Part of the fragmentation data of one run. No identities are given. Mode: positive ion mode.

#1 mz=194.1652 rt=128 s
ms2 = {69.070: 15.7, 84.056: 7.3, 84.081: 3.1, 126.103: 100.0, 127.106: 3.1, 194.165: 22.8}

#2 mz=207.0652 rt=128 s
ms2 = {91.055: 37.0, 119.049: 100.0, 120.052: 5.1, 123.080: 5.8, 147.044: 81.4, 147.117: 5.3, 148.047: 4.9, 149.096: 9.3, 157.040: 10.3, 161.060: 4.7, 161.132: 5.8, 164.046: 4.9, 175.039: 79.1, 176.042: 5.1, 179.070: 9.1, 189.127: 5.8, 192.042: 20.5, 207.065: 27.6}

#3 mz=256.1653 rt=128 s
ms2 = {69.070: 18.4, 114.066: 100.0, 115.070: 2.1, 130.061: 19.1, 156.077: 73.2, 157.080: 2.7, 170.092: 10.4, 188.103: 2.0}

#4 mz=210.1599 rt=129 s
ms2 = {69.071: 23.1, 86.035: 3.1, 95.086: 2.5, 100.076: 3.8, 107.086: 4.9, 121.101: 3.2, 125.095: 3.5, 133.101: 3.8, 137.096: 3.7, 142.098: 100.0, 143.101: 4.1, 149.096: 2.5, 149.132: 2.8, 151.112: 8.2, 167.071: 2.5, 179.070: 3.6, 191.143: 2.7, 210.160: 12.1}

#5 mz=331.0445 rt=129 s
ms2 = {271.024: 15.2, 299.019: 100.0, 300.023: 10.2, 300.998: 2.0, 316.022: 50.1, 317.025: 4.1, 331.045: 54.2}

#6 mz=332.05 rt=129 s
ms2 = {253.013: 2.7, 271.024: 19.0, 272.027: 5.9, 283.995: 2.1, 299.019: 100.0, 300.022: 36.5, 300.997: 2.8, 301.027: 3.1, 316.022: 54.2, 317.025: 18.5, 332.048: 19.8}

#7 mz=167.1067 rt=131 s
ms2 = {55.019: 11.5, 55.055: 12.1, 69.070: 22.7, 71.050: 15.4, 79.055: 21.0, 81.070: 14.2, 83.050: 7.4, 93.070: 26.6, 95.086: 10.2, 97.065: 65.2, 107.086: 100.0, 113.060: 21.7, 121.101: 23.6, 123.081: 11.9, 131.086: 7.6, 139.112: 37.5, 149.096: 32.5, 167.107: 31.1}

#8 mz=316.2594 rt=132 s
ms2 = {69.070: 5.5, 73.040: 7.7, 84.081: 11.2, 86.097: 5.8, 102.092: 9.1, 104.107: 21.2, 120.102: 11.4, 127.087: 12.5, 129.102: 5.4, 141.102: 4.4, 145.097: 2.6, 153.018: 4.3, 154.022: 3.3, 174.124: 3.5, 230.187: 5.1, 248.197: 19.8, 298.248: 3.3, 316.259: 100.0}

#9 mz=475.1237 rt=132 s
ms2 = {271.060: 6.6, 283.060: 100.0, 284.063: 10.6, 299.054: 3.2, 309.039: 2.9, 309.075: 5.1, 311.055: 2.4, 313.070: 7.4, 323.090: 3.9, 333.075: 2.4, 337.071: 6.8, 349.070: 41.3, 350.074: 5.2, 351.086: 2.9, 361.070: 11.4, 367.081: 5.6, 379.081: 10.8, 397.091: 4.6}

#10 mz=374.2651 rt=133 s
ms2 = {69.071: 10.2, 73.040: 2.9, 84.081: 36.0, 85.065: 2.8, 102.092: 19.1, 120.102: 24.3, 127.087: 25.3, 144.102: 13.9, 145.097: 3.8, 162.112: 14.5, 195.149: 2.8, 216.134: 3.0, 228.170: 2.0, 288.192: 3.0, 306.202: 38.6, 307.207: 1.8, 314.244: 2.6, 374.265: 100.0}

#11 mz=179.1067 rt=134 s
ms2 = {91.055: 4.7, 93.070: 11.6, 95.049: 2.6, 105.070: 8.2, 107.086: 30.0, 109.101: 3.3, 119.086: 4.9, 121.065: 5.2, 133.101: 53.7, 134.105: 2.8, 134.956: 7.7, 135.117: 3.0, 137.060: 2.4, 137.096: 2.4, 150.951: 3.3, 151.112: 3.0, 161.096: 26.8, 179.107: 100.0}

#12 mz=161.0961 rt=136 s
ms2 = {64.053: 5.0, 79.055: 2.2, 91.055: 12.1, 93.070: 3.8, 105.070: 54.0, 115.054: 2.2, 118.065: 2.8, 119.086: 9.4, 131.086: 5.8, 133.065: 8.5, 133.101: 100.0, 134.105: 4.6, 143.086: 3.4, 146.073: 3.7, 161.096: 43.2}

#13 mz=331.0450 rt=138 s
ms2 = {253.013: 2.1, 271.024: 15.6, 299.019: 100.0, 300.023: 8.7, 300.998: 2.1, 316.021: 49.6, 317.025: 3.9, 331.045: 51.7}

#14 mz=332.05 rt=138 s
ms2 = {253.013: 3.2, 271.024: 17.9, 272.027: 4.5, 283.995: 2.1, 299.018: 100.0, 300.022: 33.6, 300.997: 2.6, 301.026: 3.0, 316.021: 52.7, 317.025: 16.8, 332.048: 18.8}

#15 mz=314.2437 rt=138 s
ms2 = {57.045: 2.0, 69.070: 10.7, 84.081: 19.0, 98.060: 4.7, 102.092: 20.0, 120.102: 29.6, 127.087: 26.7, 153.018: 15.6, 154.061: 2.8, 156.113: 4.8, 174.123: 4.9, 195.149: 2.2, 224.176: 2.3, 228.171: 5.1, 242.186: 2.6, 246.181: 42.7, 247.184: 2.1, 314.244: 100.0}

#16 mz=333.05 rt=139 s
ms2 = {254.017: 2.7, 271.024: 2.9, 272.027: 15.7, 273.030: 3.6, 299.019: 9.2, 300.022: 100.0, 301.024: 31.3, 302.001: 2.5, 316.021: 3.0, 317.025: 52.8, 318.027: 16.8, 333.050: 17.6}

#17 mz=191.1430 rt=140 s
ms2 = {69.034: 26.8, 69.071: 11.3, 79.055: 32.1, 81.070: 41.6, 83.050: 15.2, 93.070: 16.6, 107.050: 33.1, 107.086: 73.6, 121.065: 16.7, 121.101: 20.7, 131.086: 15.0, 133.101: 78.3, 135.081: 15.5, 137.096: 20.0, 147.117: 13.2, 149.133: 18.4, 173.133: 27.9, 191.143: 100.0}

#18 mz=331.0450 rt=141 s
ms2 = {63.947: 2.4, 253.013: 2.1, 271.024: 14.2, 299.019: 100.0, 300.023: 9.3, 316.021: 50.6, 317.024: 4.1, 331.045: 55.0}

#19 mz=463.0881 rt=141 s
ms2 = {114.091: 2.4, 299.018: 37.2, 300.023: 4.1, 301.071: 26.0, 302.074: 2.5, 316.021: 10.8, 331.045: 100.0, 332.048: 10.2}

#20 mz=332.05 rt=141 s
ms2 = {253.013: 3.4, 271.023: 18.8, 272.027: 5.2, 283.995: 2.0, 299.019: 100.0, 300.022: 36.4, 300.997: 2.6, 301.026: 2.9, 316.021: 53.5, 317.025: 17.6, 332.048: 19.9}

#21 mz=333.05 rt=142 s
ms2 = {254.017: 2.7, 271.023: 2.8, 272.027: 15.5, 273.029: 3.4, 299.018: 9.0, 300.022: 100.0, 301.024: 30.2, 302.001: 2.2, 316.021: 3.5, 317.025: 53.2, 318.027: 15.1, 333.050: 16.7}

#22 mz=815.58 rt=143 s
ms2 = {814.577: 93.5, 815.580: 100.0}

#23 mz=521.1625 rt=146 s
ms2 = {63.883: 3.0, 107.031: 0.8, 110.936: 0.9, 124.878: 0.9, 153.018: 3.5, 207.098: 7.9, 337.054: 4.6, 521.163: 100.0}

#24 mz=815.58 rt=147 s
ms2 = {63.922: 3.3, 63.925: 8.5, 64.973: 0.7, 67.068: 0.7, 108.901: 0.7, 153.017: 0.9, 177.055: 1.6, 213.794: 0.7, 214.928: 0.8, 603.678: 0.8, 632.808: 0.8, 685.855: 0.8, 798.048: 0.8, 815.579: 100.0}

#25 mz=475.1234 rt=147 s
ms2 = {271.059: 6.3, 283.060: 60.4, 284.065: 8.4, 295.060: 31.2, 297.075: 5.6, 309.075: 4.8, 311.055: 6.5, 313.070: 100.0, 314.074: 11.6, 323.091: 11.5, 325.070: 6.4, 337.070: 21.2, 343.081: 8.5, 351.086: 8.1, 361.070: 5.3, 379.081: 19.4, 397.091: 11.5, 439.102: 10.7}

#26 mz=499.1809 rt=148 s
ms2 = {69.034: 3.1, 81.034: 3.8, 85.029: 4.3, 97.029: 4.7, 109.029: 4.2, 127.039: 8.8, 153.018: 100.0, 154.022: 12.9, 171.029: 10.7, 297.061: 2.6}

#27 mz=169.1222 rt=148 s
ms2 = {55.055: 2.4, 67.055: 8.2, 69.070: 3.6, 71.050: 39.6, 71.086: 53.6, 81.070: 15.9, 85.065: 3.1, 95.086: 3.6, 99.081: 42.0, 100.051: 3.1, 109.101: 2.8, 111.044: 2.3, 123.117: 3.5, 141.054: 3.8, 141.127: 100.0, 142.131: 4.5}

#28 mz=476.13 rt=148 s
ms2 = {283.060: 64.6, 284.064: 26.4, 295.060: 32.0, 296.063: 13.7, 297.074: 7.5, 311.054: 6.7, 313.070: 100.0, 314.073: 39.3, 323.090: 12.2, 325.070: 7.3, 337.070: 21.9, 338.073: 11.6, 343.081: 9.3, 351.086: 7.8, 379.080: 18.4, 380.084: 10.2, 397.091: 10.1, 439.102: 8.0}

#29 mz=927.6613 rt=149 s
ms2 = {927.661: 100.0}

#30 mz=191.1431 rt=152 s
ms2 = {69.034: 13.3, 69.071: 8.2, 79.055: 8.6, 81.070: 11.2, 105.070: 7.3, 107.049: 9.6, 107.086: 33.4, 109.101: 10.9, 121.101: 18.9, 131.085: 14.7, 133.101: 100.0, 135.081: 9.4, 137.096: 15.6, 145.101: 9.3, 149.096: 7.0, 149.132: 18.5, 173.132: 27.4, 191.143: 46.6}

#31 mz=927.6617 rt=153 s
ms2 = {927.660: 100.0}

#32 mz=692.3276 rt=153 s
ms2 = {93.034: 2.8, 121.065: 3.1, 149.059: 13.8, 153.091: 3.5, 161.060: 2.0, 163.039: 2.5, 167.070: 100.0, 168.073: 3.9, 177.054: 13.7, 181.086: 23.4, 191.070: 2.1, 193.086: 10.6, 209.081: 11.9, 211.096: 30.1, 212.101: 2.1}

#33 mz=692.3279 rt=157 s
ms2 = {93.034: 2.4, 121.065: 3.5, 125.060: 2.7, 149.060: 13.5, 153.091: 3.2, 161.059: 2.5, 163.038: 2.2, 167.070: 100.0, 168.073: 3.4, 177.054: 13.9, 181.086: 24.5, 193.086: 10.0, 209.081: 10.8, 211.096: 27.5}

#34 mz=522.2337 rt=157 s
ms2 = {55.018: 3.9, 114.091: 3.4, 121.065: 4.4, 131.049: 2.3, 134.036: 2.8, 149.059: 24.9, 163.039: 2.9, 167.070: 3.9, 176.046: 2.1, 177.054: 23.6, 181.086: 38.1, 182.091: 2.4, 191.070: 16.8, 209.080: 100.0, 210.084: 6.3, 251.091: 4.0}

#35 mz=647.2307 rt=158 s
ms2 = {107.011: 24.6, 114.091: 11.8, 172.049: 20.6, 177.055: 15.4, 216.039: 71.9, 234.086: 89.8, 235.092: 9.6, 277.104: 28.1, 288.060: 13.6, 333.094: 14.2, 343.079: 15.3, 361.088: 100.0, 377.084: 22.9, 379.099: 34.0, 419.129: 14.1, 435.126: 55.3, 617.219: 34.8, 647.230: 83.3}

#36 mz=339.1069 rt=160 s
ms2 = {69.034: 5.4, 81.034: 17.0, 85.029: 5.3, 99.044: 2.5, 109.029: 7.9, 114.091: 2.9, 117.033: 2.3, 145.028: 42.8, 146.031: 2.0, 177.054: 100.0, 178.058: 4.2, 321.095: 2.0}

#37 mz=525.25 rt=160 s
ms2 = {105.070: 6.8, 133.065: 12.4, 149.059: 3.3, 150.068: 2.9, 161.059: 39.7, 162.063: 7.1, 163.039: 3.0, 165.091: 4.8, 167.070: 2.6, 177.054: 5.9, 181.085: 2.2, 193.086: 100.0, 194.089: 19.8, 209.080: 2.4}

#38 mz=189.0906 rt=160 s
ms2 = {69.071: 2.9, 91.055: 5.3, 102.067: 5.6, 105.070: 4.2, 119.049: 3.3, 121.065: 2.4, 129.070: 9.0, 131.086: 5.6, 133.101: 3.3, 146.073: 6.0, 148.052: 6.0, 157.065: 6.1, 161.060: 36.6, 161.096: 86.0, 162.063: 2.5, 162.100: 4.9, 174.068: 5.0, 189.091: 100.0}

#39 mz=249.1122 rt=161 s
ms2 = {91.055: 3.1, 105.070: 2.5, 119.049: 2.5, 129.070: 5.8, 131.085: 4.9, 133.101: 2.2, 146.072: 3.2, 148.052: 3.1, 157.065: 2.8, 159.080: 3.0, 161.060: 100.0, 161.096: 52.0, 162.063: 5.2, 162.099: 2.9, 174.067: 2.8, 189.091: 41.9, 190.094: 3.4}

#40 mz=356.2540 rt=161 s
ms2 = {69.070: 16.0, 84.081: 55.0, 85.065: 5.1, 98.060: 5.2, 102.092: 14.6, 114.092: 3.9, 127.087: 32.7, 139.086: 3.8, 144.102: 24.1, 153.018: 4.6, 156.113: 4.6, 162.112: 22.2, 210.160: 4.6, 216.134: 7.2, 270.181: 6.8, 284.196: 3.7, 288.191: 65.5, 356.254: 100.0}

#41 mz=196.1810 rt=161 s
ms2 = {60.056: 100.0, 69.071: 39.8, 128.118: 48.4, 129.122: 2.0, 196.181: 22.8}

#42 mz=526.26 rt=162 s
ms2 = {105.070: 7.5, 106.074: 3.3, 133.065: 13.0, 134.068: 6.3, 149.060: 4.8, 150.067: 3.2, 161.060: 42.6, 162.063: 24.1, 163.039: 3.2, 163.065: 3.1, 165.091: 4.6, 166.095: 2.8, 177.055: 6.4, 178.058: 3.8, 193.086: 100.0, 194.090: 69.7, 195.092: 10.5, 209.081: 2.5}

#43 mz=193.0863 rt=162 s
ms2 = {79.055: 11.2, 91.055: 5.9, 103.055: 10.2, 105.070: 88.7, 107.086: 13.9, 115.055: 7.8, 118.042: 12.2, 126.103: 12.0, 133.065: 100.0, 133.101: 5.5, 135.081: 10.5, 137.060: 11.1, 149.060: 5.6, 150.068: 33.0, 161.060: 58.0, 165.091: 34.1, 178.063: 7.5, 193.086: 51.6}

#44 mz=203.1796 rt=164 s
ms2 = {67.055: 5.4, 69.070: 18.0, 81.070: 33.4, 84.960: 7.8, 91.055: 7.8, 93.070: 8.8, 95.086: 27.6, 105.070: 30.3, 107.086: 16.8, 109.101: 21.0, 119.086: 24.0, 121.101: 16.9, 133.101: 45.9, 147.117: 100.0, 148.120: 7.2, 160.124: 6.5, 161.132: 27.6, 203.179: 81.2}

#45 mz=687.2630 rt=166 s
ms2 = {114.091: 5.1, 153.018: 3.6, 177.054: 5.6, 205.047: 100.0, 206.050: 2.4, 218.054: 6.2, 219.062: 2.2, 232.070: 5.5, 233.078: 5.9, 234.086: 18.7, 247.094: 14.8, 249.073: 14.7, 445.147: 22.7, 446.152: 4.2, 457.146: 2.1, 459.162: 32.6, 460.163: 5.5, 687.255: 5.0}

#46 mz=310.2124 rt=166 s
ms2 = {67.055: 5.5, 69.070: 85.7, 81.070: 12.4, 82.066: 7.9, 84.081: 23.3, 98.035: 36.6, 109.076: 18.4, 110.060: 6.8, 126.103: 13.6, 127.087: 10.4, 148.047: 8.0, 152.082: 94.0, 166.098: 10.0, 167.034: 5.7, 170.092: 100.0, 220.144: 6.5, 238.155: 42.3, 242.150: 8.4}

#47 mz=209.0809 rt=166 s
ms2 = {55.018: 20.8, 69.070: 25.7, 93.070: 33.8, 95.049: 100.0, 99.044: 24.8, 106.041: 36.4, 107.086: 41.3, 121.065: 73.7, 121.101: 27.0, 131.085: 60.6, 142.097: 54.5, 145.101: 30.7, 149.060: 77.0, 149.096: 76.7, 153.091: 42.7, 163.112: 23.5, 177.055: 32.0, 191.107: 22.1}

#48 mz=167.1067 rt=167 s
ms2 = {55.055: 4.5, 69.070: 14.7, 79.055: 20.0, 81.070: 4.7, 83.050: 13.2, 93.070: 19.7, 95.086: 6.8, 97.065: 8.0, 105.070: 8.6, 107.086: 100.0, 111.044: 5.0, 121.101: 27.3, 123.080: 5.8, 131.085: 6.9, 139.111: 12.8, 149.096: 30.0, 157.011: 8.3, 167.106: 26.9}

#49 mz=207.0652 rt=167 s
ms2 = {91.055: 40.9, 105.070: 11.6, 119.049: 100.0, 119.086: 8.5, 123.080: 9.5, 147.044: 89.6, 147.116: 10.1, 149.096: 7.0, 151.075: 8.5, 157.039: 12.0, 163.111: 7.1, 164.046: 14.0, 175.039: 77.6, 179.070: 20.4, 184.969: 10.2, 189.127: 10.1, 192.041: 14.8, 207.065: 36.5}

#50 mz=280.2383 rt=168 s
ms2 = {60.056: 18.4, 69.070: 18.0, 72.056: 6.8, 84.081: 3.1, 93.070: 2.5, 95.086: 7.0, 107.086: 5.1, 109.101: 1.4, 111.092: 3.3, 123.117: 13.6, 128.118: 18.7, 135.117: 9.1, 140.118: 14.7, 194.165: 3.1, 212.176: 18.8, 213.178: 1.2, 262.227: 4.9, 280.238: 100.0}

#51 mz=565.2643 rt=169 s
ms2 = {63.919: 4.2, 63.923: 5.1, 114.091: 6.6, 145.028: 19.0, 147.044: 2.3, 149.096: 3.9, 153.018: 2.9, 175.039: 9.8, 177.054: 100.0, 178.058: 8.7, 207.065: 10.3}

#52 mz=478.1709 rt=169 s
ms2 = {69.070: 2.3, 107.085: 2.1, 114.091: 22.9, 117.034: 4.7, 137.060: 2.1, 145.028: 48.6, 167.070: 3.8, 177.054: 100.0, 178.058: 4.4, 194.057: 2.1}

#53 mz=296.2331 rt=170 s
ms2 = {57.045: 11.2, 69.070: 28.9, 82.066: 2.9, 84.081: 42.6, 98.060: 7.3, 100.076: 5.9, 102.092: 18.5, 111.092: 6.1, 127.087: 28.5, 138.103: 3.2, 152.118: 3.1, 153.018: 5.0, 156.113: 29.5, 210.160: 11.8, 224.175: 9.9, 228.170: 85.5, 229.174: 4.4, 296.233: 100.0}

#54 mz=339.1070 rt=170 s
ms2 = {69.034: 5.8, 69.070: 2.1, 81.034: 14.9, 85.029: 5.7, 99.044: 2.6, 109.029: 5.5, 114.091: 2.2, 117.034: 2.2, 127.039: 2.1, 145.028: 43.2, 177.054: 100.0, 178.058: 4.3}

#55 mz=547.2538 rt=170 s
ms2 = {145.028: 24.5, 149.096: 10.4, 165.127: 3.2, 177.054: 100.0, 178.058: 5.2, 191.143: 2.1, 205.047: 3.1, 209.153: 4.4}

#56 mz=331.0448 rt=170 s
ms2 = {114.092: 7.1, 253.013: 2.1, 271.023: 16.4, 299.018: 100.0, 300.022: 9.0, 300.998: 2.3, 315.086: 2.3, 316.021: 49.1, 317.024: 3.2, 331.044: 51.5}

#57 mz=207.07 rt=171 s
ms2 = {63.945: 3.4, 91.055: 37.8, 119.049: 100.0, 120.052: 4.6, 123.080: 4.8, 147.044: 87.6, 147.117: 3.3, 148.047: 4.9, 149.096: 3.4, 151.075: 3.3, 157.039: 11.4, 164.047: 6.2, 175.039: 76.1, 176.042: 5.0, 179.070: 12.9, 184.969: 3.8, 189.127: 5.1, 192.041: 14.8}

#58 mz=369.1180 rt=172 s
ms2 = {53.039: 2.2, 69.034: 8.9, 81.034: 32.4, 85.029: 11.5, 91.054: 2.5, 99.044: 4.1, 109.029: 13.9, 114.092: 5.6, 119.049: 15.3, 127.039: 2.9, 147.044: 22.4, 175.039: 100.0, 176.042: 5.5, 207.065: 96.1, 208.068: 5.2, 351.108: 3.1}

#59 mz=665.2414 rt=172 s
ms2 = {95.011: 4.7, 112.013: 3.7, 113.021: 6.7, 161.060: 4.8, 185.042: 14.0, 189.052: 8.0, 193.086: 12.3, 201.037: 6.5, 203.052: 24.1, 232.071: 19.3, 233.078: 11.0, 261.073: 8.5, 276.096: 100.0, 277.103: 26.6, 455.167: 45.3, 456.169: 4.4, 485.180: 4.9, 665.240: 5.6}

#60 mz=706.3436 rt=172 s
ms2 = {93.034: 3.5, 121.065: 3.6, 149.060: 14.4, 153.091: 3.7, 167.070: 100.0, 168.073: 4.5, 177.054: 12.8, 178.062: 4.0, 179.070: 2.0, 181.086: 24.1, 192.078: 3.0, 193.086: 11.5, 209.081: 17.0, 211.096: 27.6}

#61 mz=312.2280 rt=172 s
ms2 = {69.070: 14.7, 74.072: 43.0, 84.081: 48.7, 98.072: 19.9, 112.087: 14.0, 125.107: 18.6, 126.103: 68.5, 127.087: 10.3, 140.118: 11.5, 141.126: 11.5, 142.134: 79.2, 154.134: 48.1, 182.129: 12.1, 208.181: 100.0, 210.160: 13.2, 224.176: 19.7, 225.184: 24.5, 254.186: 11.6}

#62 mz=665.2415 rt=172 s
ms2 = {95.011: 5.6, 112.014: 4.2, 113.021: 9.8, 161.060: 6.0, 185.042: 13.9, 189.052: 11.6, 193.086: 15.1, 201.037: 7.8, 203.052: 29.9, 232.070: 21.5, 233.077: 12.6, 261.073: 9.9, 276.096: 100.0, 277.102: 39.3, 278.108: 5.0, 455.167: 36.3, 456.170: 16.8, 485.177: 4.7}

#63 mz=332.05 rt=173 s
ms2 = {253.012: 3.4, 271.023: 18.5, 272.027: 5.1, 283.994: 2.3, 299.018: 100.0, 300.022: 36.3, 300.997: 2.7, 301.026: 2.5, 316.021: 52.7, 317.024: 17.9, 332.047: 19.7}

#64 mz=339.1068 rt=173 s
ms2 = {69.034: 5.1, 81.034: 19.0, 85.029: 7.0, 99.044: 2.7, 109.029: 8.0, 117.034: 3.0, 127.039: 2.3, 145.028: 41.9, 177.054: 100.0, 178.058: 4.3, 321.097: 2.4}

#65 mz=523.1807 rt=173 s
ms2 = {109.028: 2.7, 114.092: 4.3, 137.060: 2.4, 145.028: 25.8, 153.055: 2.9, 161.060: 3.5, 169.049: 20.8, 170.053: 2.6, 177.055: 100.0, 178.058: 7.0, 184.073: 16.7, 185.080: 6.0, 193.086: 6.7, 321.097: 2.2}

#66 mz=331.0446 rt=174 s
ms2 = {64.078: 3.8, 253.012: 2.6, 271.023: 15.5, 299.018: 100.0, 300.022: 10.2, 300.998: 2.1, 315.013: 3.9, 316.021: 53.7, 317.025: 3.8, 331.045: 52.9}

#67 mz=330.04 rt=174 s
ms2 = {271.023: 14.6, 299.018: 100.0, 300.026: 2.5, 315.013: 12.0, 316.021: 51.8, 330.037: 8.5}

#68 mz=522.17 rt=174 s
ms2 = {81.034: 2.6, 109.029: 3.1, 114.092: 3.4, 137.060: 2.4, 145.029: 20.1, 151.039: 4.3, 153.018: 2.1, 153.055: 2.4, 169.050: 62.5, 170.053: 3.1, 177.055: 100.0, 184.073: 54.4, 185.080: 4.9, 321.097: 2.2}

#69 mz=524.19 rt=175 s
ms2 = {81.034: 3.1, 109.029: 2.9, 114.092: 9.8, 137.060: 3.3, 145.029: 27.7, 146.032: 4.1, 153.055: 4.1, 161.060: 2.4, 169.050: 6.1, 170.054: 2.0, 177.055: 100.0, 178.058: 16.6, 184.073: 4.8, 185.080: 6.0, 193.086: 4.4, 343.225: 3.8}

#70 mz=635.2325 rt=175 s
ms2 = {95.011: 7.3, 112.014: 4.6, 113.022: 9.7, 114.092: 6.3, 153.019: 14.5, 161.060: 5.2, 177.055: 7.0, 185.043: 17.9, 189.052: 11.9, 193.087: 5.8, 201.037: 10.1, 202.061: 5.3, 203.053: 30.7, 261.073: 6.5, 276.097: 100.0, 277.104: 36.9, 381.114: 4.5, 425.158: 28.9}

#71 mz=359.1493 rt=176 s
ms2 = {121.029: 42.3, 153.019: 28.0, 153.055: 17.3, 181.050: 30.1, 221.096: 16.6, 240.079: 37.9, 253.086: 100.0, 253.123: 37.9, 254.092: 19.9, 281.117: 19.2, 283.097: 28.4, 284.104: 23.7, 299.128: 31.9, 300.100: 24.5, 309.113: 20.9, 313.107: 89.2, 313.144: 57.5, 327.124: 46.5}

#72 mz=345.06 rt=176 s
ms2 = {114.092: 2.6, 153.019: 4.2, 267.103: 3.2, 272.198: 4.7, 285.040: 13.2, 286.046: 2.4, 299.021: 2.9, 299.093: 8.4, 301.036: 2.6, 312.027: 3.3, 313.035: 91.2, 314.042: 28.1, 315.014: 12.9, 329.030: 5.4, 330.038: 100.0, 331.041: 8.1, 345.061: 75.0}

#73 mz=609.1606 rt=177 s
ms2 = {63.883: 2.6, 117.034: 2.9, 145.029: 39.2, 177.055: 100.0, 178.058: 4.5, 271.060: 16.7, 283.060: 5.6, 295.061: 3.0, 313.071: 46.9, 314.074: 4.4, 337.071: 2.4, 397.090: 2.1}

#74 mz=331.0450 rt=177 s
ms2 = {253.013: 2.0, 271.023: 15.6, 299.019: 100.0, 300.023: 11.1, 315.013: 5.8, 315.086: 4.6, 316.021: 53.9, 317.025: 3.3, 331.045: 54.7}

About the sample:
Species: Euphorbiaceae
MS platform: Q-Exactive Plus
Preparation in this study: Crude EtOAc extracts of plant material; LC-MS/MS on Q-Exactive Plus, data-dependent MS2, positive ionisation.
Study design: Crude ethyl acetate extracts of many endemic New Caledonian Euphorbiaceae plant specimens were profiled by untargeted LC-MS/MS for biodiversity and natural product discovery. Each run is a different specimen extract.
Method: Q-Exactive Plus, ddMS2, positive mode
Extract: ethyl acetate
Setting: New Caledonia
Material: plant crude extract
Study: New Caledonian Euphorbiaceae part2
Repository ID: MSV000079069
